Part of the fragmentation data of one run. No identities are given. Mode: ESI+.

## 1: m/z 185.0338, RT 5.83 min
124.0106 / 100; 97.9943 / 84; 67.9849 / 51; 55.9819 / 34; 70.0031 / 34; 81.9625 / 34; 87.1006 / 34; 96.0177 / 34; 102.9696 / 34; 109.9949 / 34; 126.0077 / 34; 44.0514 / 17; 56.9662 / 17; 65.9664 / 17; 69.0458 / 17; 72.0581 / 17; 72.9604 / 17; 84.0018 / 17

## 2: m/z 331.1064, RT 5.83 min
185.0282 / 100; 124.0106 / 58; 313.0890 / 10; 203.0374 / 10; 141.0412 / 9; 70.0678 / 4; 139.0239 / 4; 142.0243 / 4; 167.0187 / 3; 295.0808 / 3; 296.0739 / 3

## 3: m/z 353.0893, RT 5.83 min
353.0860 / 100; 207.0096 / 99; 335.0740 / 79; 185.0263 / 26; 124.0091 / 19; 225.0235 / 12; 282.0445 / 12; 336.0652 / 12; 189.0065 / 9; 317.0729 / 9; 163.0092 / 6; 189.9893 / 6; 278.0534 / 6; 313.0990 / 6; 318.0596 / 6; 140.9928 / 3; 142.0159 / 3; 143.0915 / 3

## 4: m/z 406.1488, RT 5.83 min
406.1500 / 100; 388.1398 / 9; 244.0895 / 7; 207.0177 / 4; 305.0863 / 4; 203.0614 / 3; 335.0740 / 3; 353.1019 / 3; 57.0638 / 1; 109.9389 / 1; 116.0605 / 1; 126.0598 / 1; 130.0482 / 1; 136.0670 / 1; 143.0360 / 1; 147.9774 / 1; 186.1003 / 1; 187.1485 / 1

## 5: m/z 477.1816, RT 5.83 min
331.1061 / 100; 313.0965 / 24; 314.0845 / 23; 185.0263 / 17; 406.1443 / 3

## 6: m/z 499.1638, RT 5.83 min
353.0860 / 100; 331.1010 / 7; 335.0714 / 3; 169.0700 / 2

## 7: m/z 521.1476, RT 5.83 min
353.0834 / 100; 521.1469 / 90; 375.0724 / 56; 191.0484 / 16; 357.0636 / 8; 207.0218 / 5; 304.0293 / 2; 335.0740 / 2; 352.0120 / 2; 354.0876 / 2; 358.0256 / 2; 431.7892 / 2; 519.5632 / 2

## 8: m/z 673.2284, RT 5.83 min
673.2263 / 100; 527.1508 / 91; 505.1658 / 54; 509.1409 / 27; 353.0913 / 24; 521.1437 / 23; 375.0642 / 12; 359.1060 / 8; 337.1300 / 6; 191.0523 / 4; 207.0197 / 4; 381.0814 / 4; 491.1326 / 4; 622.0985 / 4; 109.0595 / 2; 139.1731 / 2; 187.0351 / 2; 244.1532 / 2

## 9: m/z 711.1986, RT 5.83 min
527.1701 / 100; 543.1326 / 89; 375.0806 / 36; 711.1925 / 32; 565.1247 / 31; 359.1060 / 15; 673.2153 / 14; 505.1627 / 11; 207.0157 / 8; 191.0426 / 6; 381.0732 / 6; 397.0673 / 6; 544.1320 / 6; 44.9269 / 3; 59.0793 / 3; 64.0807 / 3; 107.1439 / 3; 173.9824 / 3

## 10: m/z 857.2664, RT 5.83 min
857.2614 / 100; 711.1776 / 57; 689.2114 / 51; 543.1424 / 8; 527.1701 / 6; 521.1597 / 5; 565.1213 / 3; 673.2226 / 3; 690.1931 / 3; 133.0236 / 2; 207.0197 / 2; 375.0724 / 2; 528.1709 / 2; 693.1833 / 2; 695.2272 / 2; 733.1724 / 2; 854.6258 / 2

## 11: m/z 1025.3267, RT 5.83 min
1025.3296 / 100; 879.2501 / 28; 689.2040 / 18; 857.2654 / 11; 711.1888 / 7; 521.1405 / 2; 543.1096 / 2; 733.1572 / 2; 292.7438 / 1; 693.1870 / 1; 695.2310 / 1; 861.2368 / 1; 863.2960 / 1; 880.2130 / 1; 881.3517 / 1

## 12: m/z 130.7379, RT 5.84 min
85.0497 / 100; 57.0564 / 37; 84.0495 / 28; 41.0415 / 12; 42.0469 / 11; 56.0524 / 11; 44.0169 / 6; 40.0295 / 4; 45.0165 / 4; 58.0415 / 4; 86.0349 / 4; 48.0707 / 2; 69.0317 / 2; 70.0196 / 2; 83.0578 / 2; 91.0584 / 2; 95.0685 / 2; 111.1521 / 2

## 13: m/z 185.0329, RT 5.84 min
96.0136 / 100; 124.0106 / 40; 67.9802 / 24; 102.9696 / 24; 87.1032 / 18; 56.9683 / 12; 84.0031 / 12; 85.0510 / 12; 97.9943 / 12; 98.9901 / 12; 121.9937 / 12; 41.0523 / 6; 60.0784 / 6; 65.9676 / 6; 72.0808 / 6; 80.9655 / 6; 82.9848 / 6; 112.0042 / 6

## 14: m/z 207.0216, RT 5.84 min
77.0496 / 100; 84.9085 / 100; 122.0900 / 100; 124.1155 / 100; 72.8836 / 86; 79.0985 / 86; 81.0515 / 86; 82.9848 / 86; 84.0018 / 86; 129.8656 / 86; 137.8631 / 86; 138.8880 / 86; 139.8836 / 86; 141.0512 / 86; 141.8870 / 86; 142.9721 / 86; 143.8574 / 86; 144.1441 / 86

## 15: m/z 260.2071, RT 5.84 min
84.0830 / 100; 98.9789 / 46; 114.0676 / 20; 67.0541 / 13; 70.0690 / 13; 127.0891 / 13; 62.9952 / 7; 85.0341 / 7; 99.9601 / 7; 104.1108 / 7; 110.0775 / 7; 124.0106 / 7; 127.8587 / 7; 129.1044 / 7; 147.1120 / 7; 151.0206 / 7; 172.8202 / 7; 177.7939 / 7

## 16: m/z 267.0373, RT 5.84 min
122.0729 / 100; 124.0106 / 49; 123.0796 / 27; 185.0263 / 20; 146.0468 / 18; 81.0464 / 11; 118.1196 / 8; 141.0395 / 6; 142.0243 / 6; 155.1257 / 6; 63.9773 / 3; 70.0996 / 3; 82.0961 / 3; 84.0830 / 3; 96.0136 / 3; 98.9803 / 3; 115.1388 / 3; 127.0432 / 3

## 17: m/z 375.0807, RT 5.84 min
207.0238 / 100; 191.0445 / 30; 122.0729 / 5; 123.0781 / 5; 124.0106 / 5; 262.1642 / 5; 270.2074 / 5; 67.0115 / 3; 70.0666 / 3; 86.1027 / 3; 102.9796 / 3; 112.0890 / 3; 130.0899 / 3; 142.0946 / 3; 146.0536 / 3; 147.0830 / 3; 168.1557 / 3; 173.0476 / 3

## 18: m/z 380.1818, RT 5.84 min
126.0630 / 100; 84.0469 / 60; 144.0715 / 60; 207.0258 / 60; 186.0868 / 40; 204.0941 / 40; 283.1099 / 40; 60.0348 / 20; 73.9022 / 20; 80.8947 / 20; 98.0639 / 20; 109.0316 / 20; 109.8918 / 20; 138.0595 / 20; 168.0646 / 20; 177.0826 / 20; 191.0348 / 20; 232.0214 / 20

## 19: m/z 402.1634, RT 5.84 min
402.1606 / 100; 226.0830 / 31; 331.1240 / 31; 138.0595 / 21; 198.0342 / 21; 199.0739 / 21; 244.0895 / 21; 70.0666 / 10; 73.0264 / 10; 84.0482 / 10; 126.0630 / 10; 144.0783 / 10; 156.0583 / 10; 168.1284 / 10; 172.1779 / 10; 205.0851 / 10; 208.0989 / 10; 213.0586 / 10

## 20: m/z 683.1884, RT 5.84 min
537.1098 / 100; 683.1922 / 69; 515.1328 / 16; 59.9227 / 8; 64.0256 / 8; 116.1544 / 8; 199.0699 / 8; 240.7700 / 8; 284.7605 / 8; 317.8942 / 8; 328.8646 / 8; 346.4129 / 8; 359.0847 / 8; 402.1635 / 8; 431.0215 / 8; 432.9727 / 8; 482.1698 / 8; 509.0870 / 8

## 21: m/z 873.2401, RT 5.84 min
873.2513 / 100; 727.1609 / 52; 689.2040 / 49; 705.1824 / 29; 527.1669 / 18; 521.1437 / 13; 537.1228 / 13; 683.1849 / 13; 543.1489 / 9; 559.1138 / 9; 801.8552 / 9; 106.0889 / 4; 139.8337 / 4; 157.1805 / 4; 171.0953 / 4; 172.1502 / 4; 280.2206 / 4; 334.3232 / 4

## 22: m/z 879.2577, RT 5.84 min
879.2585 / 100; 543.1424 / 93; 711.1925 / 44; 527.1637 / 39; 733.1915 / 29; 695.2347 / 26; 375.0751 / 13; 359.1007 / 8; 873.2471 / 8; 207.0258 / 5; 565.1146 / 5; 705.1937 / 5; 727.1761 / 5; 191.0426 / 3; 243.7646 / 3; 280.9198 / 3; 334.9943 / 3; 383.7225 / 3

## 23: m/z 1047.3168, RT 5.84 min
1047.3077 / 100; 879.2543 / 26; 901.2389 / 26; 711.2038 / 21; 863.2753 / 18; 695.2198 / 14; 733.1838 / 14; 543.1522 / 11; 527.1733 / 8; 359.1060 / 5; 526.9120 / 5; 974.2357 / 5; 207.0339 / 3; 303.7794 / 3; 336.7560 / 3; 365.8217 / 3; 375.0670 / 3; 517.3041 / 3

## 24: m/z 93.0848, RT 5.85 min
49.0599 / 100; 46.0396 / 18; 42.0442 / 15; 44.9995 / 11; 93.0865 / 11; 41.0397 / 4; 43.0442 / 4; 47.0752 / 4; 48.0581 / 4; 71.0263 / 4; 73.0589 / 4; 74.0629 / 4; 44.0150 / 3; 47.9150 / 3; 48.9153 / 3; 49.9220 / 3; 50.0661 / 3; 52.9484 / 3

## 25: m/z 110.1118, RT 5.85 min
49.0599 / 100; 73.0613 / 20; 46.0377 / 14; 93.0838 / 13; 45.0645 / 11; 74.0665 / 8; 41.0361 / 5; 42.0424 / 5; 72.0545 / 4; 44.0589 / 3

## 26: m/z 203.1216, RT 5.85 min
84.0482 / 100; 70.0678 / 60; 56.0524 / 33; 98.0624 / 31; 116.0741 / 18; 144.0698 / 14; 71.0512 / 13; 60.0587 / 10; 85.0289 / 8; 43.0175 / 5; 46.0310 / 5; 72.0807 / 5; 74.0278 / 5; 88.0765 / 5; 100.0795 / 5; 112.0904 / 5; 115.0920 / 5; 130.1091 / 5

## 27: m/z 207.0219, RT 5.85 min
70.0678 / 100; 43.0562 / 33; 71.0523 / 33; 84.0031 / 33; 98.0680 / 33; 100.0233 / 33; 126.0472 / 33; 165.9940 / 33; 192.1007 / 33; 202.0952 / 33; 67.0840 / 29; 68.0521 / 29; 72.9868 / 29; 74.0073 / 29; 84.8696 / 29; 85.8890 / 29; 113.9925 / 29; 132.0706 / 29

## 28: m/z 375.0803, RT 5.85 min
207.0197 / 100; 191.0464 / 9; 189.0103 / 6; 253.1702 / 6; 288.2143 / 6; 41.9231 / 3; 62.9506 / 3; 70.0678 / 3; 72.0795 / 3; 112.0889 / 3; 114.0961 / 3; 130.0931 / 3; 144.9060 / 3; 147.1102 / 3; 175.1224 / 3; 186.0101 / 3; 221.0629 / 3; 230.1477 / 3

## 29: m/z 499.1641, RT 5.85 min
353.0886 / 100; 207.0217 / 4; 335.0868 / 3

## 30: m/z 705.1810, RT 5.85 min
705.1785 / 100; 353.0938 / 97; 559.1103 / 92; 521.1436 / 70; 537.1259 / 61; 207.0257 / 18; 335.0842 / 18; 375.0696 / 18; 527.1635 / 18; 141.9388 / 9; 142.8914 / 9; 197.1847 / 9; 251.0191 / 9; 292.9722 / 9; 300.7008 / 9; 311.0903 / 9; 350.7159 / 9; 357.4008 / 9

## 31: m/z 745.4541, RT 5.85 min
745.4537 / 100

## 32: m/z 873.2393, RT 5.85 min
745.4537 / 100; 727.1646 / 2

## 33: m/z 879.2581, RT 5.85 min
879.2582 / 100; 543.1324 / 65; 527.1732 / 41; 711.2036 / 39; 733.1722 / 28; 695.2308 / 28; 375.0778 / 13; 705.1823 / 10; 873.2303 / 10; 207.0298 / 7; 359.1059 / 7; 397.0532 / 7; 689.1890 / 7; 696.2205 / 7; 727.1721 / 7; 863.2875 / 7; 191.0270 / 3; 254.7491 / 3

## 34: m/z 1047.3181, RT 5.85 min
1047.3212 / 100; 711.2036 / 29; 879.2582 / 17; 901.2513 / 16; 527.1539 / 9; 695.2345 / 9; 863.2916 / 9; 543.1423 / 7; 879.4958 / 5; 974.2794 / 5; 113.9250 / 2; 152.9819 / 2; 231.8287 / 2; 359.1059 / 2; 364.1114 / 2; 375.0859 / 2; 411.4036 / 2; 420.3914 / 2

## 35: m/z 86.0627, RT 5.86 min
41.0406 / 100; 69.0341 / 100; 42.0342 / 20; 43.0433 / 20; 44.0505 / 20; 48.0688 / 20; 54.0173 / 20; 68.0544 / 20; 46.9769 / 17; 48.8976 / 17; 51.0082 / 17; 56.0050 / 17; 57.0394 / 17; 57.9334 / 17; 62.0916 / 17; 63.9323 / 17; 66.0509 / 17; 70.0890 / 17

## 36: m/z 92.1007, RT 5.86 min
45.0645 / 100; 42.0433 / 92; 46.0711 / 75; 41.0361 / 66; 73.0601 / 40; 44.0598 / 20; 74.0665 / 15; 72.0545 / 11; 40.0304 / 9; 48.0561 / 4; 49.0628 / 4; 92.1034 / 4; 51.0132 / 2; 53.9987 / 2; 55.0176 / 2; 60.0729 / 2; 61.0616 / 2; 69.0352 / 2

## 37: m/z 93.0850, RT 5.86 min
49.0599 / 100; 42.0414 / 7; 45.0344 / 6; 46.0396 / 6; 41.0370 / 4; 74.0629 / 4; 93.0852 / 4

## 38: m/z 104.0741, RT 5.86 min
45.0344 / 100; 43.0203 / 35; 69.0352 / 30; 41.0406 / 27; 60.0816 / 13; 87.0481 / 7; 58.0650 / 7; 44.0505 / 5; 68.0544 / 3

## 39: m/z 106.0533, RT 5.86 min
42.0351 / 100; 60.0468 / 100; 43.0194 / 10; 70.0313 / 3

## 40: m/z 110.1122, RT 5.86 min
49.0599 / 100; 46.0377 / 16; 73.0601 / 15; 45.0655 / 11; 93.0838 / 10; 74.0665 / 8; 42.0424 / 6; 72.0557 / 4; 44.0589 / 4; 41.0361 / 4

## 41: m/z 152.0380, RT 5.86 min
49.0589 / 100; 74.0665 / 89; 73.0613 / 82; 45.0645 / 37; 42.0405 / 25; 46.0377 / 25; 72.0533 / 25; 92.1034 / 25; 93.0906 / 25; 106.0658 / 25; 107.0770 / 25; 44.0589 / 12; 48.0542 / 12; 56.0061 / 12; 79.0585 / 12; 101.8688 / 12; 121.1121 / 12; 134.0646 / 12

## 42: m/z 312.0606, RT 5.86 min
207.0156 / 100; 282.0515 / 58; 225.0192 / 31; 166.0574 / 21; 210.9978 / 21; 264.0379 / 21; 40.9776 / 10; 73.0300 / 10; 84.0623 / 10; 102.0660 / 10; 104.8938 / 10; 110.0730 / 10; 130.0290 / 10; 165.0647 / 10; 184.0831 / 10; 185.0281 / 10; 190.0415 / 10; 196.0712 / 10

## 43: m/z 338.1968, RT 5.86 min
191.0483 / 100; 192.0500 / 82; 175.1262 / 33; 70.0690 / 20; 112.0934 / 13; 163.9831 / 13; 320.0955 / 13; 321.1574 / 13; 87.0272 / 7; 101.0689 / 7; 140.0881 / 7; 155.1100 / 7; 169.1285 / 7; 173.0327 / 7; 174.0399 / 7; 192.9294 / 7; 193.1794 / 7; 203.0634 / 7

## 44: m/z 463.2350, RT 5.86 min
72.0819 / 100; 317.0928 / 100; 331.1162 / 100; 133.0673 / 75; 157.0994 / 75; 220.1069 / 75; 116.0680 / 50; 147.0829 / 50; 191.0483 / 50; 192.0559 / 50; 203.0714 / 50; 226.1252 / 50; 300.0651 / 50; 307.1295 / 50; 313.1685 / 50; 342.0480 / 50; 346.1513 / 50; 347.1299 / 50

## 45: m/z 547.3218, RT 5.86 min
547.3230 / 100; 400.2436 / 5; 191.0503 / 4; 294.1641 / 4; 337.2048 / 4; 354.2383 / 4; 382.2372 / 4; 401.2169 / 4; 101.8872 / 2; 145.0702 / 2; 152.9089 / 2; 220.0944 / 2; 237.1550 / 2; 250.1737 / 2; 254.9241 / 2; 277.1355 / 2; 311.1945 / 2; 313.9823 / 2

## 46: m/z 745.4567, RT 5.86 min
745.4537 / 100

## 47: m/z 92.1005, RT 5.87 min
45.0654 / 100; 42.0432 / 84; 41.0378 / 44; 46.0720 / 44; 44.0597 / 41; 73.0611 / 38; 72.0544 / 18; 74.0676 / 18; 92.0978 / 13; 40.0321 / 9; 41.9203 / 4; 47.0626 / 4; 49.0382 / 4; 54.0131 / 4; 60.0728 / 4; 61.0802 / 4; 46.9075 / 4; 48.0785 / 4

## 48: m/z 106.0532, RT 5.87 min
42.0350 / 100; 60.0456 / 98; 43.0184 / 10

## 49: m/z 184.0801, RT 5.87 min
84.0468 / 100; 56.0512 / 10; 98.9858 / 8; 86.0961 / 8; 125.0030 / 8; 71.0748 / 4

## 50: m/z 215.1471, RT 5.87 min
215.1475 / 100; 70.0665 / 74; 98.0609 / 52; 112.0798 / 39; 58.0649 / 31; 125.0046 / 31; 156.0721 / 31; 59.0749 / 24; 60.0848 / 24; 128.0794 / 24; 86.0987 / 16; 98.9886 / 16; 100.0794 / 16; 114.0584 / 16; 118.0842 / 16; 48.0755 / 8; 56.9672 / 8; 69.0690 / 8

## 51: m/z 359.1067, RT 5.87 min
191.0481 / 100; 173.0362 / 3

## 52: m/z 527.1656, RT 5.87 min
359.1081 / 100; 191.0461 / 74; 527.1628 / 18; 381.0972 / 11

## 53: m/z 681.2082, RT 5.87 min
513.1498 / 100; 359.1001 / 28; 191.0422 / 26; 527.1628 / 23; 681.2089 / 17; 535.1304 / 15; 345.0952 / 12; 381.0917 / 7; 549.1517 / 7; 334.0401 / 5; 521.1364 / 5; 147.0759 / 4; 367.0775 / 4

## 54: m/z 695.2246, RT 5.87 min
527.1693 / 100; 695.2224 / 17; 359.1054 / 14; 549.1419 / 11; 381.0890 / 6; 191.0461 / 3; 513.1371 / 3; 528.1667 / 2

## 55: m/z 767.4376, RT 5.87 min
767.4376 / 100; 527.1693 / 1; 749.4293 / 1

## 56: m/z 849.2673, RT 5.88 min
767.4338 / 100; 849.2794 / 16; 527.1531 / 8; 513.1403 / 7; 681.1979 / 6; 703.1860 / 4; 789.4224 / 4; 695.2224 / 3

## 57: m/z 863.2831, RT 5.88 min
863.2822 / 100; 527.1693 / 82; 695.2186 / 62; 717.2081 / 32; 746.4429 / 12; 359.1028 / 7; 549.1386 / 7; 513.1498 / 5; 745.4333 / 5; 789.4105 / 5; 849.2671 / 5; 525.5217 / 3; 681.2125 / 3; 696.2529 / 3

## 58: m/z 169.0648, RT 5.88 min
134.0660 / 100; 124.0433 / 41; 96.0479 / 31; 57.0733 / 21; 68.0520 / 21; 106.0699 / 21; 152.0792 / 21; 51.9256 / 10; 53.0415 / 10; 70.0136 / 10; 72.0520 / 10; 74.0652 / 10; 77.0457 / 10; 78.0358 / 10; 81.0741 / 10; 95.0629 / 10; 98.0498 / 10; 109.0784 / 10

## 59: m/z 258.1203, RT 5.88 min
104.1092 / 100; 125.0046 / 29; 184.0809 / 24; 86.0987 / 22; 60.0837 / 7; 98.9760 / 6; 71.0759 / 4; 166.0680 / 4; 96.0823 / 2; 134.0628 / 2; 258.1177 / 2

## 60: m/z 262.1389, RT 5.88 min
85.0301 / 100; 104.1106 / 20; 60.0837 / 10; 144.1067 / 10; 262.1364 / 10; 218.1531 / 8; 98.9774 / 5; 103.0365 / 5; 134.0986 / 5; 184.0809 / 5; 184.9801 / 5; 203.0651 / 5; 57.0351 / 3; 58.0692 / 3; 58.9647 / 3; 59.0738 / 3; 71.0724 / 3; 75.8844 / 3

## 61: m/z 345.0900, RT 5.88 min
177.0280 / 100; 191.0481 / 68; 70.0689 / 8; 85.0340 / 8; 98.9858 / 8; 160.0048 / 8; 328.0872 / 8; 72.0794 / 4; 76.0424 / 4; 86.0961 / 4; 121.9066 / 4; 129.8734 / 4; 143.1198 / 4; 173.0436 / 4; 175.1259 / 4; 182.0027 / 4; 200.0205 / 4; 202.0610 / 4

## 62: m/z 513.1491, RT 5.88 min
191.0442 / 100; 345.0874 / 72; 177.0299 / 43; 359.1028 / 36; 513.1498 / 19; 367.0829 / 11; 258.1222 / 8; 340.2020 / 8; 375.0636 / 8; 381.0835 / 8; 505.1776 / 8; 87.9907 / 4; 130.9165 / 4; 160.0030 / 4; 162.9945 / 4; 167.2182 / 4; 207.9040 / 4; 213.0234 / 4

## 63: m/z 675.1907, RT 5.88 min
675.1957 / 100; 507.1316 / 93; 529.1135 / 71; 521.1461 / 48; 191.0520 / 29; 345.1005 / 29; 527.1498 / 29; 353.0801 / 19; 359.1081 / 19; 361.0548 / 19; 491.1473 / 19; 525.1061 / 19; 543.1284 / 19; 157.0498 / 10; 177.0318 / 10; 192.1374 / 10; 207.0194 / 10; 210.1268 / 10

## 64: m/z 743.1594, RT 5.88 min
359.1081 / 100; 527.1789 / 100; 528.1667 / 100; 529.1135 / 100; 675.1993 / 100; 375.0826 / 67; 507.1347 / 67; 602.8195 / 67; 611.8277 / 67; 639.3420 / 67; 737.3554 / 67; 189.1318 / 33; 191.0481 / 33; 217.2511 / 33; 222.9891 / 33; 302.9857 / 33; 306.8090 / 33; 309.3003 / 33

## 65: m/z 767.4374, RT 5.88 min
767.4338 / 100

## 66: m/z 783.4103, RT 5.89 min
767.4338 / 100; 783.4004 / 34

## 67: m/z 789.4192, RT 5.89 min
789.4145 / 100; 745.4065 / 8; 783.4161 / 7; 771.4178 / 3; 727.3871 / 2; 753.4280 / 2; 359.1161 / 1; 577.3230 / 1; 599.3292 / 1; 643.1820 / 1; 759.3998 / 1; 786.9643 / 1; 203.7746 / 1; 209.7928 / 1; 230.0898 / 1; 261.0704 / 1; 275.9058 / 1; 369.7534 / 1

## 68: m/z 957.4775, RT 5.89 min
789.4105 / 100; 957.4713 / 70; 811.3932 / 39; 781.3877 / 23; 737.3630 / 17; 767.3793 / 14; 745.3950 / 8; 225.2065 / 6; 771.4061 / 6; 939.4792 / 6; 191.0384 / 3; 195.2080 / 3; 197.8144 / 3; 278.0951 / 3; 288.7295 / 3; 289.9056 / 3; 315.7999 / 3; 467.9625 / 3

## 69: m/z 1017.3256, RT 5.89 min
1017.3289 / 100; 957.4843 / 27; 871.2575 / 23; 681.2089 / 21; 811.4053 / 20; 695.2150 / 16; 781.3877 / 16; 849.2589 / 16; 789.4105 / 8; 201.0394 / 4; 224.7386 / 4; 311.9953 / 4; 320.8422 / 4; 322.8643 / 4; 345.0874 / 4; 401.7345 / 4; 429.6797 / 4; 476.3664 / 4

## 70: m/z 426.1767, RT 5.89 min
426.1829 / 100; 339.1457 / 44; 120.0704 / 22; 68.9115 / 11; 78.9785 / 11; 86.0988 / 11; 110.1055 / 11; 122.1086 / 11; 123.0843 / 11; 144.1019 / 11; 162.9391 / 11; 165.1477 / 11; 186.0120 / 11; 191.0444 / 11; 280.1076 / 11; 290.9934 / 11; 337.9200 / 11; 344.1513 / 11

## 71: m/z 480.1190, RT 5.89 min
191.0464 / 100; 353.0859 / 100; 375.0777 / 100; 169.0681 / 75; 426.1713 / 75; 480.1227 / 75; 73.0504 / 50; 151.0534 / 50; 152.0395 / 50; 170.0747 / 50; 192.0442 / 50; 312.0503 / 50; 333.9814 / 50; 357.0555 / 50; 361.0660 / 50; 407.2070 / 50; 147.0761 / 25; 153.0376 / 25

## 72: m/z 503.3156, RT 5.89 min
191.0444 / 100; 169.0608 / 67; 353.1044 / 67; 357.0768 / 67; 384.6892 / 67; 73.0240 / 33; 89.8914 / 33; 114.8931 / 33; 116.0741 / 33; 147.0727 / 33; 152.0309 / 33; 172.9329 / 33; 197.1038 / 33; 206.9812 / 33; 208.0259 / 33; 208.9878 / 33; 251.0547 / 33; 261.1979 / 33

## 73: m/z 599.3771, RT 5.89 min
599.3782 / 100; 571.3758 / 43; 191.0483 / 29; 208.9857 / 29; 431.2490 / 29; 453.1490 / 29; 527.1957 / 29; 150.0911 / 14; 152.0447 / 14; 156.1759 / 14; 164.0245 / 14; 190.0221 / 14; 207.0278 / 14; 211.1918 / 14; 230.8475 / 14; 271.7226 / 14; 330.0098 / 14; 332.7370 / 14

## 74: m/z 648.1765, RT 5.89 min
507.1291 / 100; 359.1139 / 60; 543.1390 / 60; 121.9083 / 40; 191.0483 / 40; 339.0654 / 40; 360.1133 / 40; 502.0969 / 40; 521.1243 / 40; 529.0981 / 40; 577.3373 / 40; 581.9796 / 40; 599.4194 / 40; 192.1747 / 20; 260.8324 / 20; 271.1253 / 20; 278.8366 / 20; 286.1899 / 20

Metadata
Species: Homo sapiens
MS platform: ABI Sciex 6600 TripleTOF
Study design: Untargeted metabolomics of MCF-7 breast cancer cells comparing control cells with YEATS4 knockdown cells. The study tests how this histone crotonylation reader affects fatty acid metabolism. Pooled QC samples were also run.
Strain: MCF-7
Genotype: YEATS5 knockdown
Material: breast cancer cells
Sample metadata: sample source: MCF-7 cell; chromatography: Reversed phase; ACQUITY UPLC BEH Amide (100 x 2.1mm,1.7um)
Dataset: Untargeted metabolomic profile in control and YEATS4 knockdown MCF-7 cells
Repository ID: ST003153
